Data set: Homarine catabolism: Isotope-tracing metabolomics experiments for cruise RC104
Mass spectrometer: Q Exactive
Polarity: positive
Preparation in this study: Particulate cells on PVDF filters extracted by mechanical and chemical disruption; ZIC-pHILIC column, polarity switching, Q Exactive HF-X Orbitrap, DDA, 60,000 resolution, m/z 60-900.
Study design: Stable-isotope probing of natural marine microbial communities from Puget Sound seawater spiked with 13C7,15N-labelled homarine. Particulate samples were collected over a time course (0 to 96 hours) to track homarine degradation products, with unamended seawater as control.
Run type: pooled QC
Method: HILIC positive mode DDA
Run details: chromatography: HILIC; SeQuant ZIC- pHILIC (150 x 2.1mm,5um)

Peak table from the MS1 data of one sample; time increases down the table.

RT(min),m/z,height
19.19,647.883,1.1e4
19.19,543.941,9.1e3
19.19,103.087,8.4e3
19.22,498.914,1.3e4
19.22,183.033,1.1e4
19.22,315.998,1.1e4
19.22,74.093,1.1e4
19.22,324.216,7.9e3
19.23,115.060,1.4e4
19.23,247.165,9.6e3
19.23,183.081,8.6e3
19.23,109.076,7.9e3
19.23,88.022,7.8e3
19.26,145.097,2.8e4
19.26,279.159,1.3e4
19.26,88.089,1.2e4
19.26,358.201,1.1e4
19.26,416.978,1.0e4
19.26,663.860,9.7e3
19.26,105.074,8.8e3
19.28,123.049,4.1e4
19.28,164.080,2.1e4
19.28,139.028,1.4e4
19.28,74.101,1.1e4
19.28,240.985,9.4e3
19.28,164.612,8.8e3
19.31,72.085,1.1e4
19.31,88.089,8.0e3
19.33,329.964,1.1e4
19.33,286.985,8.7e3
19.33,201.134,8.7e3
19.33,199.169,7.6e3
19.35,439.994,1.6e4
19.35,112.100,1.2e4
19.35,132.149,9.6e3
19.35,219.109,8.1e3
19.37,176.122,1.6e4
19.37,74.033,1.1e4
19.37,290.268,9.6e3
19.37,144.031,9.5e3
19.37,140.017,9.3e3
19.37,161.050,8.5e3
19.37,117.102,8.1e3
19.40,130.097,2.4e4
19.40,178.122,9.2e3
19.42,198.009,4.1e4
19.42,135.101,1.2e4
19.42,375.115,7.6e3
19.44,127.098,2.8e4
19.44,112.087,1.1e4
19.44,123.112,1.1e4
19.44,226.180,9.0e3
19.44,649.880,8.5e3
19.47,158.154,9.5e3
19.49,89.060,9.6e3
19.51,176.116,1.2e4
19.51,96.045,9.1e3
19.51,354.977,8.2e3
19.51,238.114,8.2e3
19.51,99.056,8.2e3
19.53,663.861,1.1e4
19.53,329.978,9.3e3
19.53,75.094,9.1e3
19.53,329.964,8.8e3
19.53,396.394,8.4e3
19.56,237.001,1.7e4
19.56,142.048,1.6e4
19.56,319.114,1.1e4
19.56,301.952,1.1e4
19.56,330.975,1.0e4
19.56,495.883,8.2e3
19.56,308.990,8.1e3
19.56,289.000,7.8e3
19.56,145.108,7.8e3
19.58,224.987,8.1e3
19.60,162.128,8.5e3
19.65,524.896,8.9e3
19.67,142.048,1.7e4
19.70,201.001,1.4e4
19.70,129.113,1.1e4
19.70,254.965,1.1e4
19.72,197.972,1.1e4
19.72,123.015,1.0e4
19.72,113.071,1.0e4
19.74,88.089,1.1e4
19.74,88.113,9.4e3
19.74,238.035,7.9e3
19.74,117.066,7.8e3
19.76,300.965,9.3e3
19.76,468.904,8.5e3
19.76,259.008,7.9e3
19.79,73.078,1.2e4
19.79,243.016,9.1e3
19.79,280.998,8.8e3
19.79,203.955,8.0e3
19.79,315.004,7.8e3
19.81,183.081,9.1e3
19.81,153.050,9.1e3
19.81,98.989,8.9e3
19.81,167.013,8.9e3
19.81,244.190,7.8e3
19.81,180.997,7.8e3
19.83,115.095,1.1e4
19.83,327.943,9.4e3
19.83,352.259,9.0e3
19.83,225.984,8.1e3
19.86,165.051,8.5e3
19.86,470.938,7.7e3
19.88,192.954,8.9e3
19.90,74.033,8.6e3
19.93,123.394,1.4e4
19.93,252.144,8.9e3
19.93,88.089,8.5e3
19.93,174.124,7.9e3
19.95,156.983,2.6e4
19.95,142.048,1.5e4
19.95,241.999,1.0e4
19.95,269.974,9.5e3
19.95,324.217,9.3e3
19.95,181.994,8.3e3
19.95,154.005,8.3e3
19.97,116.107,4.6e4
19.97,151.131,9.8e3
19.97,104.107,8.8e3
19.97,415.981,8.3e3
19.97,142.123,7.9e3
20.00,256.263,9.6e3
20.00,161.107,8.6e3
20.00,83.039,8.4e3
20.00,101.079,8.2e3
20.02,123.394,1.5e4
20.02,163.524,9.7e3
20.02,525.893,8.5e3
20.02,642.887,8.0e3
20.02,361.919,7.8e3
20.07,169.047,8.0e3
20.09,156.077,1.1e4
20.09,144.031,9.0e3
20.09,73.078,8.9e3
20.09,123.112,8.0e3
20.09,242.995,8.0e3
20.12,109.076,1.2e4
20.12,118.123,9.3e3
20.12,187.108,9.1e3
20.12,123.015,8.9e3
20.12,89.060,8.2e3
20.14,222.024,1.5e4
20.14,142.048,1.5e4
20.14,137.056,9.9e3
20.14,268.977,9.7e3
20.14,240.985,9.4e3
20.16,199.169,8.7e3
20.19,119.040,3.6e4
20.19,81.521,1.6e4
20.19,512.894,1.2e4
20.19,344.955,1.2e4
20.19,222.952,9.0e3
20.19,396.093,8.1e3
20.19,196.975,7.8e3
20.19,162.128,7.7e3
20.21,269.974,1.0e4
20.21,123.055,9.6e3
20.23,224.987,9.6e3
20.23,329.979,8.8e3
20.26,194.084,5.0e4
20.26,303.959,1.2e4
20.26,140.017,8.6e3
20.26,76.040,7.6e3
20.28,161.050,8.5e3
20.28,163.524,8.0e3
20.31,358.201,8.5e3
20.31,169.047,8.2e3
20.33,229.072,1.1e4
20.33,324.216,8.4e3
20.33,525.893,8.0e3
20.35,142.123,9.2e3
20.37,156.982,3.1e4
20.39,123.394,1.4e4
20.39,74.531,1.1e4
20.39,142.004,1.0e4
20.39,183.035,9.4e3
20.39,188.923,8.7e3
20.42,498.950,1.5e4
20.42,240.985,1.0e4
20.44,359.138,1.0e4
20.46,132.102,1.4e4
20.46,196.975,8.3e3
20.46,158.154,7.9e3
20.48,125.047,1.2e4
20.48,172.116,1.1e4
20.51,91.029,1.5e4
20.51,123.394,1.4e4
20.51,315.998,8.6e3
20.51,470.937,7.8e3
20.51,178.962,7.6e3
20.53,62.982,1.3e4
20.53,73.078,9.3e3
20.53,142.123,9.0e3
20.53,178.122,8.7e3
20.55,162.929,1.3e4
20.55,269.974,1.1e4
20.55,309.953,9.7e3
20.57,75.094,9.1e3
20.57,312.016,8.7e3
20.57,147.008,8.0e3
20.60,83.086,8.4e3
20.62,286.985,1.1e4
20.62,125.107,1.0e4
20.62,88.089,8.6e3
20.65,239.985,2.9e4
20.65,167.013,9.1e3
20.67,141.006,1.3e4
20.67,186.185,1.1e4
20.67,193.133,8.9e3
20.69,188.923,9.5e3
20.72,96.045,1.1e4
20.72,200.034,9.3e3
20.74,88.113,1.0e4
20.74,88.089,8.4e3
20.74,268.977,7.8e3
20.76,203.955,8.1e3
20.79,416.977,1.1e4
20.79,392.287,1.0e4
20.81,121.973,9.1e3
20.81,99.056,8.9e3
20.86,199.169,1.0e4
20.86,254.965,1.0e4
20.88,283.954,9.6e3
20.88,145.019,8.2e3
20.88,543.941,8.2e3
20.88,162.128,7.5e3
20.91,156.982,2.8e4
20.91,123.394,1.3e4
20.91,255.962,1.2e4
20.91,245.020,8.8e3
20.91,315.003,8.6e3
20.91,232.114,8.4e3
20.91,137.056,8.3e3
20.93,304.936,1.3e4
20.93,103.087,1.2e4
20.93,225.984,8.4e3
20.95,110.060,8.4e3
20.97,123.055,9.9e3
20.97,470.937,8.9e3
20.97,230.084,8.3e3
21.00,415.981,9.1e3
21.00,142.123,9.0e3
21.00,253.952,8.8e3
21.00,109.076,8.0e3
21.02,74.531,1.1e4
21.02,117.102,1.0e4
21.02,158.154,9.9e3
21.02,106.038,9.4e3
21.02,361.919,9.1e3
21.02,117.066,8.8e3
21.02,294.978,7.7e3
21.04,663.861,1.2e4
21.04,112.051,1.0e4
21.04,127.017,9.0e3
21.06,142.048,1.3e4
21.06,238.035,8.1e3
21.09,150.027,1.0e4
21.09,74.033,8.7e3
21.11,122.688,1.5e4
21.11,98.985,8.1e3
21.11,101.035,7.6e3
21.13,104.049,1.3e4
21.13,434.929,1.1e4
21.13,183.034,9.3e3
21.13,241.999,8.9e3
21.13,222.952,7.5e3
21.16,147.092,1.2e4
21.16,312.016,7.7e3
21.18,95.086,1.1e4
21.18,525.893,9.3e3
21.20,194.084,4.9e4
21.20,89.060,9.0e3
21.20,163.524,8.7e3
21.20,88.089,8.2e3
21.23,142.048,1.8e4
21.23,83.039,1.0e4
21.23,230.084,8.6e3
21.23,359.138,8.4e3
21.23,110.060,8.4e3
21.25,390.939,1.2e4
21.27,153.050,1.1e4
21.27,524.896,9.3e3
21.27,300.965,8.9e3
21.27,256.263,8.8e3
21.27,105.074,8.0e3
21.27,140.017,7.8e3
21.30,498.914,1.1e4
21.30,234.133,7.9e3
21.32,315.004,9.4e3
21.34,125.047,1.2e4
21.34,181.994,9.2e3
21.34,243.206,8.3e3
21.34,214.902,7.6e3
21.36,177.054,1.9e4
21.36,523.895,1.6e4
21.36,123.394,1.4e4
21.36,91.055,1.3e4
21.36,172.116,8.3e3
21.36,308.957,7.5e3
21.39,223.021,1.4e4
21.39,244.023,9.5e3
21.39,225.984,9.2e3
21.39,101.079,9.1e3
21.39,142.996,8.7e3
21.39,100.051,8.2e3
21.39,123.066,7.5e3
21.41,217.089,2.7e4
21.41,142.048,1.5e4
21.41,161.107,1.2e4
21.41,75.094,9.3e3
21.43,123.049,2.6e4
21.45,438.997,1.3e4
21.45,73.078,1.0e4
21.45,243.016,8.7e3
21.47,164.612,8.5e3
21.50,308.990,9.6e3
21.50,345.915,8.9e3
21.52,343.295,1.0e4
21.52,649.881,8.4e3
21.54,194.084,5.1e4
21.54,117.139,8.4e3
21.57,95.019,8.8e3
21.57,256.975,8.1e3
21.57,238.035,8.0e3
21.59,198.009,4.3e4
21.59,238.988,3.1e4
21.59,309.953,8.7e3
21.59,142.996,8.0e3
21.62,192.954,9.2e3
21.62,269.974,9.1e3
21.62,153.050,8.2e3
21.62,300.965,8.1e3
21.64,123.394,1.2e4
21.64,88.089,9.5e3
21.64,127.017,9.2e3
21.64,315.999,8.4e3
21.64,76.040,7.8e3
21.66,416.978,1.1e4
21.66,543.941,1.0e4
21.66,117.102,8.1e3
21.68,142.048,1.6e4
21.68,255.962,1.1e4
21.68,415.981,9.5e3
21.73,544.938,8.7e3
21.75,223.096,2.0e4
21.78,165.064,4.8e4
21.78,158.986,9.7e3
21.78,117.066,9.7e3
21.78,240.985,8.9e3
21.80,73.078,8.6e3
21.82,256.263,8.3e3
21.82,230.084,8.1e3
21.82,156.077,8.0e3
21.84,324.216,1.2e4
21.84,181.163,1.1e4
21.84,188.923,9.9e3
21.84,150.027,7.5e3
21.87,217.108,3.9e4
21.87,123.394,1.3e4
21.87,183.035,1.1e4
21.89,98.985,8.3e3
21.89,470.937,8.3e3
21.89,157.133,7.5e3
21.91,165.064,5.1e4
21.91,77.039,1.7e4
21.91,260.997,7.9e3
21.93,253.964,3.4e4
21.93,558.917,1.3e4
21.93,74.531,1.0e4
21.93,103.551,9.3e3
21.96,219.989,1.9e4
21.96,132.102,1.1e4
21.96,330.975,9.9e3
21.96,193.133,7.8e3
21.98,224.987,1.1e4
21.98,261.946,1.1e4
21.98,253.952,9.0e3
22.00,142.048,1.5e4
22.00,439.994,1.4e4
22.00,105.074,8.8e3
22.00,196.975,8.1e3
22.02,73.532,4.1e4
22.02,89.060,1.0e4
22.02,163.524,9.0e3
22.02,300.965,8.8e3
22.02,259.020,8.7e3
22.02,175.053,8.4e3
22.05,234.185,1.1e4
22.05,232.114,1.0e4
22.05,544.937,8.1e3
22.07,119.040,4.6e4
22.09,229.199,7.9e3
22.11,95.086,1.1e4
22.11,159.975,8.7e3
22.14,198.009,3.7e4
